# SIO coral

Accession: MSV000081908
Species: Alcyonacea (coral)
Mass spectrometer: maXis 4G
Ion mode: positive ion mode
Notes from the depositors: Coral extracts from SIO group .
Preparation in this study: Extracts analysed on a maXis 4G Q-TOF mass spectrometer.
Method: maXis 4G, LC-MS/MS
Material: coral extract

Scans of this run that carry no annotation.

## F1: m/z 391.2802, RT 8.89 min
- strong (50-100%): 391.279
- weak (0-10%): 150.138 165.087 157.003 209.127

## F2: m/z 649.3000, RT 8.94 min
- strong (50-100%): 649.300 607.254
- medium (10-50%): 547.234 591.295 609.269 549.250 589.275 579.252 548.238 475.208

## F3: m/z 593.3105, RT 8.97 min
- strong (50-100%): 593.309 551.264
- medium (10-50%): 552.267 523.267 463.216 524.269 533.254 477.225 521.263
- weak (0-10%): 461.233

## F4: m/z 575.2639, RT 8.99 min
- strong (50-100%): 573.449 575.264
- medium (10-50%): 515.237 516.247 487.245 473.194
- weak (0-10%): 487.208 517.254 573.358 474.202

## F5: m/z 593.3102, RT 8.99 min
- strong (50-100%): 593.312 551.264
- medium (10-50%): 552.268 533.253
- weak (0-10%): 505.255 532.243 523.260 450.240 534.255 449.188

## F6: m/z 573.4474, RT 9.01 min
- strong (50-100%): 573.446
- weak (0-10%): 517.238 543.233 458.169 487.214 488.221 516.245 459.253 487.252 359.202

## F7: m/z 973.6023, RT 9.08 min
- strong (50-100%): 629.271
- medium (10-50%): 630.276 631.281
- weak (0-10%): 627.362 629.130 632.273 517.276 630.141 223.125 609.267

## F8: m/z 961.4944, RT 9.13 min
- strong (50-100%): 961.496 729.359
- medium (10-50%): 593.271 730.364 520.247 548.281 533.253 592.272 594.273 727.348

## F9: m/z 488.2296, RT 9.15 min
- strong (50-100%): 488.230
- weak (0-10%): 268.101 226.042 376.286 180.062 409.253 428.210 166.043 304.254 123.116

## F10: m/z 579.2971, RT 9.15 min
- strong (50-100%): 579.299 537.250
- medium (10-50%): 509.257 538.251 510.259 551.290 481.209 536.238 539.254
- weak (0-10%): 437.238

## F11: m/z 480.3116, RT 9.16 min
- strong (50-100%): 480.310
- medium (10-50%): 356.297 167.992
- weak (0-10%): 421.301 358.303 186.067 420.287 163.151 398.305

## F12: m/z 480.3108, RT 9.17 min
- strong (50-100%): 480.311
- medium (10-50%): 420.291 356.297
- weak (0-10%): 421.295 111.082 350.274 169.069 398.307

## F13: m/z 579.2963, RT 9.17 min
- strong (50-100%): 579.296 537.249
- medium (10-50%): 509.254 538.254
- weak (0-10%): 510.257 539.256 519.235 437.228 463.206 481.256

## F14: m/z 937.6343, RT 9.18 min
- strong (50-100%): 480.311
- medium (10-50%): 481.315 420.290
- weak (0-10%): 482.314 421.299 481.233 398.302 478.355 523.240 535.566

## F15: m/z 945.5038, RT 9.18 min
- strong (50-100%): 480.311
- medium (10-50%): 593.270 945.506 520.247 488.225 481.316 489.228 533.253 420.292 943.478

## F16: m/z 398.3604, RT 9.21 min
- strong (50-100%): 338.342
- medium (10-50%): 339.343 356.350
- weak (0-10%): 398.361 263.233 138.087 246.230 284.300 179.179 271.199

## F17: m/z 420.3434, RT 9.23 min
- strong (50-100%): 420.343
- medium (10-50%): 338.342
- weak (0-10%): 339.341 418.750 383.328 159.111 125.061 107.091 147.094 378.321

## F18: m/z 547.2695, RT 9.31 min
- strong (50-100%): 547.270
- medium (10-50%): 476.226 488.250 473.200 488.285 461.200 519.273 504.248 475.209 488.218

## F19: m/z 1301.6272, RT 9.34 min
- strong (50-100%): 651.317
- medium (10-50%): 652.320 633.305 634.310
- weak (0-10%): 653.324 573.286 635.314 673.299 574.284 674.303

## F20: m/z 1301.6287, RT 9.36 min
- strong (50-100%): 651.318
- medium (10-50%): 652.321 633.306 634.309 653.326
- weak (0-10%): 573.283 673.302 635.315 674.301 574.291

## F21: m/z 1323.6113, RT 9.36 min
- strong (50-100%): 673.299
- medium (10-50%): 674.302 675.304 1323.612
- weak (0-10%): 651.317 674.440 652.316 675.442 669.312 671.282

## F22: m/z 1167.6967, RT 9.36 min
- strong (50-100%): 673.300 674.302
- medium (10-50%): 675.301
- weak (0-10%): 1167.694 641.281 676.304 651.305 674.166 675.220 673.113

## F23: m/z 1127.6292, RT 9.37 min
- strong (50-100%): 673.298
- medium (10-50%): 674.302 675.312
- weak (0-10%): 651.318 477.317 631.253 673.384 676.307 641.266 674.405

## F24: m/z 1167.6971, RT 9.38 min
- strong (50-100%): 673.298 674.302
- medium (10-50%): 675.302
- weak (0-10%): 651.312 549.278 622.295 633.304 621.316 1167.707 517.380

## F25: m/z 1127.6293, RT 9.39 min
- strong (50-100%): 673.299
- medium (10-50%): 674.300 675.305 631.253 651.340
- weak (0-10%): 477.320 159.121 570.208 672.298 622.310

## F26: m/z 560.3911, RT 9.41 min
- strong (50-100%): 560.394 504.249 503.243
- medium (10-50%): 452.222 532.258 488.218 236.124 479.245 535.271 489.223

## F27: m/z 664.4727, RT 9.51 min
- strong (50-100%): 580.303 649.301 650.304
- medium (10-50%): 581.310 563.300 608.300 623.326 579.296 621.314 207.095

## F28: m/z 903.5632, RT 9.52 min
- strong (50-100%): 903.559 575.263 661.303
- medium (10-50%): 576.265 520.249 662.302 547.267 606.288 515.240 519.237

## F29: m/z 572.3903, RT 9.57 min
- strong (50-100%): 572.388
- medium (10-50%): 202.122 460.267 400.247 266.138 248.127
- weak (0-10%): 184.107 139.114 107.087 176.111

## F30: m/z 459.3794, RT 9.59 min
- strong (50-100%): 459.380
- weak (0-10%): 416.337 429.369 443.350

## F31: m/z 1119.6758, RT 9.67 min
- strong (50-100%): 657.302 658.307
- medium (10-50%): 635.322 485.363 486.364 1119.675 636.327 659.308
- weak (0-10%): 635.248 487.359

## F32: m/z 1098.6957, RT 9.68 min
- strong (50-100%): 635.323
- medium (10-50%): 636.325 637.328
- weak (0-10%): 593.276 638.333 575.299 594.272 576.299

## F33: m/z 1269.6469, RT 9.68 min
- strong (50-100%): 635.327 636.329 637.331
- weak (0-10%): 636.159 638.332 636.264 593.276 575.301 634.315 576.305

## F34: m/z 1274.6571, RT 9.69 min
- strong (50-100%): 635.327 636.329
- medium (10-50%): 637.331
- weak (0-10%): 638.332 635.260 636.266 636.154 593.277 594.279 575.301

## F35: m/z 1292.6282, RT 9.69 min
- strong (50-100%): 657.306
- medium (10-50%): 658.309 635.323 659.311 636.323
- weak (0-10%): 657.428 660.308 637.325 1292.641 658.430

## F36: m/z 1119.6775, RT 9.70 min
- strong (50-100%): 657.304
- medium (10-50%): 658.307 659.304 635.324 485.360 636.322 1119.675
- weak (0-10%): 486.370 637.318 593.289

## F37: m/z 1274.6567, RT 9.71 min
- strong (50-100%): 635.326 636.328
- medium (10-50%): 637.330
- weak (0-10%): 638.332 635.265 636.271 593.275 594.279

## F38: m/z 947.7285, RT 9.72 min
- strong (50-100%): 485.360
- medium (10-50%): 486.364 208.060 947.741 518.235
- weak (0-10%): 280.131 945.522 515.204 610.612 487.367

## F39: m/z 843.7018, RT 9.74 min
- strong (50-100%): 485.359
- medium (10-50%): 486.361 381.333 382.339
- weak (0-10%): 487.369 483.348 271.148 485.288 683.211 488.370

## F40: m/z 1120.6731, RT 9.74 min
- strong (50-100%): 657.303 658.305
- medium (10-50%): 659.305 636.323 635.323
- weak (0-10%): 759.568 539.234 659.594 245.052 659.454

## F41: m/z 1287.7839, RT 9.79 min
- strong (50-100%): 635.322
- medium (10-50%): 636.324 657.305 658.306 653.475
- weak (0-10%): 637.330 654.476 659.315 651.319 655.479

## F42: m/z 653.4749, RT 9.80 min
- strong (50-100%): 653.478 651.318
- medium (10-50%): 375.246 539.239 551.253 592.304 609.269 610.273 524.226 550.257

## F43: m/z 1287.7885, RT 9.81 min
- strong (50-100%): 657.306 635.322
- medium (10-50%): 658.308 636.326 653.473
- weak (0-10%): 637.331 654.479 658.443 659.311 651.323

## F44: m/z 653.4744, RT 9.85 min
- strong (50-100%): 653.473
- medium (10-50%): 539.239 375.248 651.316
- weak (0-10%): 333.195 376.256 609.273 149.129 593.320 575.283

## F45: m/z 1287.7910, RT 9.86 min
- strong (50-100%): 657.305
- medium (10-50%): 635.322 653.477 658.306 636.324 654.475
- weak (0-10%): 655.478 637.327 659.315 649.342

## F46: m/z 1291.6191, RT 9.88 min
- strong (50-100%): 657.304
- medium (10-50%): 658.306 635.323 653.469 636.325 659.310
- weak (0-10%): 654.480 637.331 660.319 593.284

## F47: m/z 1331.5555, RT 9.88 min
- strong (50-100%): 635.322
- medium (10-50%): 636.325 637.327
- weak (0-10%): 575.296 638.336 695.197 701.326 691.256 657.330 681.330

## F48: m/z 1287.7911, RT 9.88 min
- strong (50-100%): 657.303 635.321 653.475
- medium (10-50%): 658.308 649.332 636.327 654.477 650.340
- weak (0-10%): 659.306 637.329

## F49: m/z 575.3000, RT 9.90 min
- strong (50-100%): 533.254 575.300
- medium (10-50%): 534.257
- weak (0-10%): 505.259 535.257 506.259 461.269 474.238 475.237 504.204

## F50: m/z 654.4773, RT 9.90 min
- strong (50-100%): 539.242
- medium (10-50%): 654.478 375.245 651.347 652.335 540.243 333.203 608.284 534.267 536.275

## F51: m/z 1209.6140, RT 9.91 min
- strong (50-100%): 575.300
- medium (10-50%): 635.321 576.305 636.324 577.304
- weak (0-10%): 576.109 576.391 614.281 613.279 637.323

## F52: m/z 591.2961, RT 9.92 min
- strong (50-100%): 591.295 503.243
- medium (10-50%): 521.254 504.246 563.298 522.257 564.300 476.216 549.250
- weak (0-10%): 477.259

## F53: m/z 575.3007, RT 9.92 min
- strong (50-100%): 533.253 575.301
- medium (10-50%): 534.259 505.254 461.273 535.263
- weak (0-10%): 475.244 490.230 506.258 537.271

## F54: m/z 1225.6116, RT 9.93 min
- strong (50-100%): 635.320
- medium (10-50%): 636.326 613.278 657.313
- weak (0-10%): 637.331 592.291 575.300 658.318 284.260 635.196

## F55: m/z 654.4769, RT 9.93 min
- strong (50-100%): 539.237 654.470 375.249
- medium (10-50%): 652.319 376.249 163.112 651.325 540.250 566.319 257.144

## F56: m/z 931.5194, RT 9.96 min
- strong (50-100%): 729.362 593.275 592.267 931.520 929.506 533.252
- medium (10-50%): 594.278 520.244 730.368 548.275

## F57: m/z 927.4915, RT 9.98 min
- strong (50-100%): 729.368 593.273 592.269 533.252
- medium (10-50%): 520.246 594.276 730.368 927.494 590.260 591.260

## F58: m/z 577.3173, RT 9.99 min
- strong (50-100%): 577.317 535.270
- medium (10-50%): 536.272 507.273
- weak (0-10%): 435.253 537.275 447.216 508.277 436.254 461.231

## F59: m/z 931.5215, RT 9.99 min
- strong (50-100%): 931.521 593.275 729.364 929.503
- medium (10-50%): 730.366 592.265 520.245 533.255 594.279 519.237

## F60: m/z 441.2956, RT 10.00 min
- strong (50-100%): 423.347
- medium (10-50%): 424.354 117.053 381.338 307.298 438.508 171.064 135.118
- weak (0-10%): 129.059 111.117
